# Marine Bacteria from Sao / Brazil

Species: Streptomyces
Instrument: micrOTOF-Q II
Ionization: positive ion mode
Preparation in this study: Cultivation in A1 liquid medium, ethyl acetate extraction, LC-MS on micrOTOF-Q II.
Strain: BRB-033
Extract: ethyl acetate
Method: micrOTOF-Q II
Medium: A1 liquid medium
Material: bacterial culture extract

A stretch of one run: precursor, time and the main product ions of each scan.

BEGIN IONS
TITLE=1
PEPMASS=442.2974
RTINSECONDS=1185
105.0673 14
106.0705 7
117.0658 10
260.0796 7
295.2635 7
297.2238 15
299.2475 7
315.2330 100
316.2386 21
343.2300 10
370.2304 6
405.2132 7
424.2652 7
440.3028 9
END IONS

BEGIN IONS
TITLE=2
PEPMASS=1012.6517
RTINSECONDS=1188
298.2050 18
314.2039 12
342.2053 17
343.2050 8
374.2334 7
445.2786 14
446.2690 8
455.2856 7
489.2712 15
490.2684 7
527.3155 7
563.3182 7
639.4019 9
1012.6397 100
END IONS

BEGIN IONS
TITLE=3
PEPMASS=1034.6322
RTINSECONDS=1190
123.1161 3
408.1679 4
425.1595 3
494.3000 4
508.2207 4
512.3766 3
585.1786 3
585.3275 3
617.3727 3
934.6081 10
935.5992 8
936.6262 3
1012.5108 3
1034.6268 100
END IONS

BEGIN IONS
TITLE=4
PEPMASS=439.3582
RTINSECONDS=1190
105.0667 33
107.0828 42
109.0995 37
119.0788 32
275.2058 41
299.2544 100
315.2385 33
359.2796 45
369.2941 67
387.3265 58
403.2596 29
409.2665 36
437.2044 59
439.3629 53
END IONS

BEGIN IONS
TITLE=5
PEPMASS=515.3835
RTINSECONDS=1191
126.0901 100
316.1050 59
339.1378 56
353.2466 47
368.1649 47
369.1747 50
371.2475 71
382.3408 84
438.3334 56
456.3574 68
479.2865 65
498.3158 47
499.1997 61
513.3337 79
END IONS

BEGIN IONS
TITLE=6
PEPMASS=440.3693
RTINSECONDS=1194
100.0792 3
107.0862 10
109.0982 5
119.0844 5
121.0983 4
351.3102 9
367.2972 5
369.3142 100
370.3200 22
371.3175 3
387.3275 40
388.3321 7
425.2843 4
438.3289 3
END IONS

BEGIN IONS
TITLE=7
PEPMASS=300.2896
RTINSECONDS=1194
91.0533 8
95.0393 3
98.0643 4
99.0266 3
105.0742 14
109.1267 4
110.1039 3
125.0946 4
143.0838 4
265.1956 7
287.0544 11
288.0400 4
298.3426 14
300.2874 100
END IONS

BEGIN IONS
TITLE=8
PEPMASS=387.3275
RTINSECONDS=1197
105.0698 21
106.0678 22
107.0821 27
308.9853 27
335.2481 21
347.1751 19
349.9886 20
352.2661 15
353.2473 28
368.1964 19
368.3307 16
369.3075 100
371.2492 57
385.2199 17
END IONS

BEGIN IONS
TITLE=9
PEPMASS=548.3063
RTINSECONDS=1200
105.0726 13
121.0620 19
353.1465 13
355.2589 14
411.2527 29
413.2820 14
493.3280 13
520.3363 22
521.3205 21
522.3040 15
527.4247 21
528.4172 13
546.4218 13
548.2986 100
END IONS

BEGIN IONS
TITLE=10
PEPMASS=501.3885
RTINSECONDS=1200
91.0464 13
119.0840 10
130.0591 11
273.1324 9
327.2959 10
338.1022 10
351.1868 8
380.1711 9
382.1601 9
457.2533 11
466.3267 8
483.3089 10
484.3899 10
501.3895 100
END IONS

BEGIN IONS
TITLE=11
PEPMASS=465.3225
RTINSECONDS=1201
105.0671 19
107.0823 18
277.2195 25
295.2169 20
353.2503 100
354.2491 36
371.2667 16
386.1790 13
393.2698 15
395.2983 18
411.3017 30
413.3142 25
429.3027 58
430.3028 29
END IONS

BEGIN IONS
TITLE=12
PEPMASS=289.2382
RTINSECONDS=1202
91.0537 23
98.0525 26
111.0759 21
111.9812 12
119.0854 23
125.1040 9
135.1117 23
136.0155 25
145.0894 20
160.0738 16
271.9131 7
273.2171 100
275.1222 18
END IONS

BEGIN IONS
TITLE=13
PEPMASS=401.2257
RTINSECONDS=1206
91.0555 10
105.0666 8
141.0948 11
288.0784 8
305.1754 10
340.1966 10
345.1717 11
351.3302 8
367.2895 19
383.2293 9
384.2717 19
385.3123 29
399.3164 16
401.2253 100
END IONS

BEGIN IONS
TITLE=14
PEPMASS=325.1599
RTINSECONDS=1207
90.0520 4
118.0686 15
119.0904 3
120.0440 100
121.0490 7
128.1413 6
137.0466 41
262.1254 4
273.1942 4
280.1461 21
281.1617 8
282.1462 5
307.1565 4
323.1449 6
END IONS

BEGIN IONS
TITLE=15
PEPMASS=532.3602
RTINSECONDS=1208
107.0835 10
378.3192 11
381.3182 23
396.3233 12
399.3255 75
400.3257 26
401.3377 12
417.3372 13
452.3714 100
453.3746 30
456.3438 15
461.2684 12
463.2901 20
479.2786 36
END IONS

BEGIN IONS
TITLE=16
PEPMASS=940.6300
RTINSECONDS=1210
270.1768 100
271.1892 72
298.2212 69
299.2066 60
332.1869 81
374.2383 96
375.2353 56
383.2799 67
384.2661 80
417.2432 84
418.2678 62
462.2478 56
503.3460 80
531.3466 61
END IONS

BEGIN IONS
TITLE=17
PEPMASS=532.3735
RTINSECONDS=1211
378.3117 6
381.3151 5
396.3239 4
399.3235 22
400.3260 7
417.3349 5
438.3397 4
452.3714 22
453.3681 7
456.3437 18
457.3507 6
463.2844 4
479.2858 8
532.3764 100
END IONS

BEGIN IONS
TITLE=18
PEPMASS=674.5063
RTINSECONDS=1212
291.2182 26
335.2307 19
338.2766 12
349.2546 45
351.1985 49
361.2322 15
387.1962 11
407.2922 23
424.3133 12
656.4158 11
657.4725 44
658.4773 17
672.3581 19
674.4986 100
END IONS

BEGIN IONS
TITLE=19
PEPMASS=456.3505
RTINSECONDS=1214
95.0729 56
105.0662 100
119.0823 81
130.0362 55
272.2166 48
292.1861 51
315.2528 53
393.2051 48
410.2417 61
419.2592 64
421.2880 62
422.0985 51
437.3106 50
439.3544 77
END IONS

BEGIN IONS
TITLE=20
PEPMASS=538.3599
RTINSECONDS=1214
307.1354 10
351.2178 9
405.1911 8
439.2948 9
457.3284 100
458.3308 22
459.3504 22
460.3502 12
476.2462 8
478.3235 16
485.2960 7
535.3753 8
536.2607 9
538.3676 92
END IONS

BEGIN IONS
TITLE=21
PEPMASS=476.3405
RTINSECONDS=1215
95.0877 30
103.0508 27
105.0815 26
277.2120 46
284.1805 31
285.1752 26
405.2823 93
406.2886 33
423.2783 100
424.2727 67
441.2946 47
443.3049 44
459.2722 28
474.2113 31
END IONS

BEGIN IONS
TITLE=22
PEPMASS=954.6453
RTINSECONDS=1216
126.0882 100
284.1989 97
285.1938 70
298.2131 74
366.2814 46
397.2756 61
398.2922 50
411.2898 54
431.2663 92
432.2727 77
445.2759 53
446.2846 43
468.3229 55
954.6393 89
END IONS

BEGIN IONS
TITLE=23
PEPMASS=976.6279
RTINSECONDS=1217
261.1753 1
294.1871 1
355.2480 1
501.3326 1
504.2877 1
519.3551 1
537.3668 1
556.2141 1
568.2224 1
594.2397 1
750.0629 1
949.6446 4
950.6364 2
976.6204 100
END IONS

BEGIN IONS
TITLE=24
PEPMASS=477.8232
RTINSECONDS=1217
105.0726 46
120.0832 72
126.0861 54
135.0422 58
283.1711 56
312.1858 47
318.2502 66
367.1633 56
397.2745 86
412.2807 58
440.3289 69
445.2663 100
460.2833 58
476.2395 50
END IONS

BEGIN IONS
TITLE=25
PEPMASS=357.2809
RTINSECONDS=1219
93.0634 6
95.0775 7
105.0673 15
107.0870 12
109.1001 4
119.0851 7
133.0962 6
261.1835 6
275.1979 4
321.2615 7
339.2600 8
340.2694 5
355.3669 5
357.2801 100
END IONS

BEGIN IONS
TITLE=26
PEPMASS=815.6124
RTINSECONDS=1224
319.2438 6
337.2515 11
369.2797 80
370.2814 50
371.2808 8
387.2896 100
388.2907 47
389.2934 8
394.2218 6
405.3018 24
406.3047 13
423.3152 17
424.3199 8
440.3310 12
END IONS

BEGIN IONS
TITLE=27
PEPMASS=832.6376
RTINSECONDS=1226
337.2520 12
369.2776 86
370.2810 58
371.2812 14
387.2906 54
388.2949 23
405.2934 16
406.3008 14
423.3095 9
440.3352 100
441.3376 66
442.3348 11
445.2914 22
816.6043 9
END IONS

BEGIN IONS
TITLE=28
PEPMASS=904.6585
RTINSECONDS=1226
353.2472 55
354.2482 59
370.2780 75
371.2696 67
372.2599 78
387.2973 50
440.3369 100
442.3179 47
445.2925 58
465.3180 83
466.3270 70
467.3187 79
888.6206 47
889.6141 80
END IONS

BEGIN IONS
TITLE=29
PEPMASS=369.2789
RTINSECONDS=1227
91.0508 10
101.0576 10
119.0903 9
261.1723 10
315.2390 18
317.2401 10
321.1821 13
329.2428 13
335.2447 8
337.2509 14
352.3120 13
367.2130 18
367.3254 15
369.2745 100
END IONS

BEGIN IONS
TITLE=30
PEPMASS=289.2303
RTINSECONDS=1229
100.0738 66
107.0242 73
117.0596 69
119.0821 77
123.1161 61
125.0885 53
135.0662 79
136.0455 74
257.1188 66
269.2565 50
270.0221 64
271.0827 55
271.2173 100
287.1840 74
END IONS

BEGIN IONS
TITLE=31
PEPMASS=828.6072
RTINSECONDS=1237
335.2385 8
336.2354 4
353.2487 8
354.2479 6
367.2631 6
368.2660 4
385.2742 59
386.2773 36
387.2818 7
403.2862 2
438.3212 100
439.3238 65
440.3249 14
443.2755 12
END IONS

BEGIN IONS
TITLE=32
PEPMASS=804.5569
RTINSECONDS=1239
413.2653 86
414.2697 100
415.2700 36
416.2742 3
END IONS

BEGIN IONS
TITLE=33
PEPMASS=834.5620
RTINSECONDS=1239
383.3348 5
401.3610 3
413.2578 9
414.2608 8
417.2492 4
427.1908 2
427.2679 2
443.2789 84
443.9756 3
444.2770 100
445.2789 57
446.2868 12
447.2195 5
448.2999 4
END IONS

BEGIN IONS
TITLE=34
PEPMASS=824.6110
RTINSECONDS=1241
323.2772 5
335.2396 5
341.2904 4
353.2451 10
367.2678 9
385.2745 64
408.3157 4
416.3127 33
417.3169 21
434.3223 17
435.3293 10
437.1966 4
438.3218 100
439.3141 6
END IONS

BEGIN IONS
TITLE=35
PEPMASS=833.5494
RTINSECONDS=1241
413.2646 12
414.2650 4
415.2639 2
443.2758 100
444.2830 81
445.2718 11
489.3633 2
529.3479 4
530.3611 2
END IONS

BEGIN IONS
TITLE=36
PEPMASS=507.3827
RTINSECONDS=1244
105.0673 8
321.2552 5
337.2512 9
339.2599 11
355.2617 22
389.2820 4
414.3004 40
415.3016 14
436.3132 5
454.3268 9
471.3575 100
472.3641 24
473.3465 4
489.3701 4
END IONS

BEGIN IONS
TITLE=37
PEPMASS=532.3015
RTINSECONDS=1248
121.0416 25
295.1253 24
331.1795 29
353.2560 26
428.2216 25
434.3513 27
435.3176 24
438.2321 29
496.2842 62
497.2645 34
498.3207 33
514.3007 75
529.3470 69
530.3050 100
END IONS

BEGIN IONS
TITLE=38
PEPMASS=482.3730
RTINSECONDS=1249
115.0706 76
318.1924 63
341.2539 49
346.1015 56
361.1791 60
368.1777 51
369.2748 50
381.3232 50
382.2302 67
418.3269 54
421.2791 50
465.3425 100
466.3401 60
480.3196 81
END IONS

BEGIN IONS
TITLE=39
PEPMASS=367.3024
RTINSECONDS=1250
105.0703 18
117.0712 13
119.0832 29
249.0686 19
273.2242 14
274.1415 12
295.2430 100
296.2467 29
311.0890 27
313.2542 28
332.2453 12
350.3017 16
365.2613 32
367.2989 100
END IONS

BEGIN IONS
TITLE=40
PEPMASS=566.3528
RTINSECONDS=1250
121.0820 4
123.0724 3
319.2386 8
337.2518 21
355.2605 18
356.2750 6
412.2856 38
413.2913 7
430.2935 100
431.3027 33
508.1909 3
512.3194 4
523.3857 4
564.2802 5
END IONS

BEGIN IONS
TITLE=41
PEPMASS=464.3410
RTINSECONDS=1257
119.0836 3
265.1941 5
269.1855 4
351.1970 5
365.2752 10
393.2794 21
394.2816 14
411.2879 100
412.2937 29
413.2967 11
429.2779 5
444.3264 5
449.2749 4
464.3366 26
END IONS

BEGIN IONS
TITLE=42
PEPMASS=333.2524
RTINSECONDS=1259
91.0632 11
107.0234 5
115.0151 5
124.0758 6
130.0381 7
138.9270 6
259.1804 26
260.1836 18
287.1738 5
297.2353 5
315.2419 60
316.2423 11
331.2178 7
333.2528 100
END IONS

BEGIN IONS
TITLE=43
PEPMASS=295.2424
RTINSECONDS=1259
91.0456 18
95.0786 27
100.1095 42
107.0646 41
109.0613 18
113.0381 48
123.1278 19
125.0876 23
128.0622 24
131.0821 29
170.1496 100
254.1785 18
277.2054 95
293.2060 24
END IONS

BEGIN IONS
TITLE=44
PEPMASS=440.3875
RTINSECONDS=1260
107.0895 6
113.0953 7
133.0968 5
280.1441 20
281.1357 5
351.3029 37
352.2999 12
369.3152 100
370.3163 22
371.3214 7
385.3074 25
386.2932 8
387.3214 52
388.3235 14
END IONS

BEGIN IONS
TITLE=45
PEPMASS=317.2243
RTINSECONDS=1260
99.0770 36
103.0476 30
105.0684 46
148.0595 52
245.1439 50
259.1119 49
270.2005 49
280.3194 38
281.2365 100
284.1013 77
299.2197 96
304.1898 37
315.2201 50
315.2862 56
END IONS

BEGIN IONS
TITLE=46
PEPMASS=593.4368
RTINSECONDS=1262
326.1798 8
337.2462 12
353.2366 8
371.2507 12
385.1867 6
389.2628 6
457.2738 5
557.4169 40
558.4146 27
559.4159 6
575.4216 91
576.4224 57
577.4370 12
593.4325 100
END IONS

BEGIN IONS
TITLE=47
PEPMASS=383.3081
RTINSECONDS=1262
95.0795 43
101.0732 33
105.0627 97
109.0982 88
117.0867 66
119.0890 92
284.2245 44
289.2144 43
313.2792 39
325.2525 40
365.2847 100
366.2740 73
367.2973 62
381.3303 50
END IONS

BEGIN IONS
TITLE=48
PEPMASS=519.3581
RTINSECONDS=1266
270.0724 13
288.0915 14
289.1087 8
291.1857 8
451.3097 6
456.3535 9
457.3380 7
483.3239 6
485.3110 6
499.3734 7
501.3395 6
516.4081 6
517.3528 11
519.3531 100
END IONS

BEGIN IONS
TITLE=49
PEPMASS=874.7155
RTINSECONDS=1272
365.3217 33
366.3181 44
385.3128 21
439.3763 23
440.3481 44
443.3176 38
454.2914 51
455.3090 55
475.3508 22
476.2645 100
477.2766 33
496.3284 24
551.5406 21
858.7039 26
END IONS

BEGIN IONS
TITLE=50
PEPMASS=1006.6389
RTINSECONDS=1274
290.1902 10
298.2195 13
332.2094 12
445.2889 16
454.2947 9
465.2438 19
479.2599 12
480.2533 9
502.2966 21
578.3222 14
988.6237 100
989.6201 77
990.6287 28
1006.6353 48
END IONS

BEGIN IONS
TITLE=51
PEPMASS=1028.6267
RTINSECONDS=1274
383.2523 26
474.3521 37
475.3317 31
476.2636 33
492.2747 25
527.3339 100
528.3470 33
529.3702 69
544.2767 32
553.2221 21
558.4927 26
599.2614 25
601.3088 35
1000.6240 25
END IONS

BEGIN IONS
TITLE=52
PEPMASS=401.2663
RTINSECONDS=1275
91.0512 34
105.0665 42
107.0587 36
119.0870 62
120.0469 35
123.0808 37
147.0841 98
173.0974 56
270.0669 35
333.2127 40
351.2292 44
367.2913 100
381.3288 37
383.2793 53
END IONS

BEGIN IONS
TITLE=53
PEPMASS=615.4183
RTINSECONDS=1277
353.2458 1
356.2646 1
529.3449 1
615.4130 100
END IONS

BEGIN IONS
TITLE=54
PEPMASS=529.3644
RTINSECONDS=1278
111.0925 1
123.0756 2
271.2259 1
299.0836 1
314.1668 1
317.2281 2
335.1212 1
379.2903 1
433.3250 2
492.2950 3
510.3161 1
526.3513 1
527.3435 26
529.3600 100
END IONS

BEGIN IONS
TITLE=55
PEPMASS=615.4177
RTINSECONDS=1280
529.3724 1
615.4130 100
END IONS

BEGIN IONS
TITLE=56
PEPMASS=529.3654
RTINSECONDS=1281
351.1736 2
399.3209 3
405.1704 3
450.1888 3
473.2680 2
474.3281 3
489.5412 2
492.3199 5
510.3027 4
511.4180 2
526.3009 2
527.3392 11
527.4722 8
529.3637 100
END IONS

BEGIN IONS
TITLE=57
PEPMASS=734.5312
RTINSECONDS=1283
133.0859 7
353.2236 6
417.2446 6
441.2871 6
457.3233 7
458.3638 5
591.5317 6
593.4521 5
599.2914 4
673.4550 5
717.5049 37
718.4985 16
732.5416 12
734.5253 100
END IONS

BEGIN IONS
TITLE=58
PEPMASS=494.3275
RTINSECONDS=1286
130.0665 3
287.1160 2
321.2487 5
337.2502 3
365.3123 2
381.2776 3
414.3028 9
422.3030 3
440.3093 3
441.3275 3
448.1817 3
458.3130 6
492.3131 11
494.3239 100
END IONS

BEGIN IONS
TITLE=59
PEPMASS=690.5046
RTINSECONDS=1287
351.2044 10
353.2365 10
428.1694 8
547.3140 9
552.3486 9
671.4532 11
672.4222 8
673.4748 70
674.2197 8
674.4818 21
674.6392 9
688.3002 10
688.3857 10
690.5014 100
END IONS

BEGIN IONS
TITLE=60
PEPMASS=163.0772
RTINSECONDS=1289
91.0484 100
103.0516 46
105.0720 84
106.0611 15
116.9740 23
END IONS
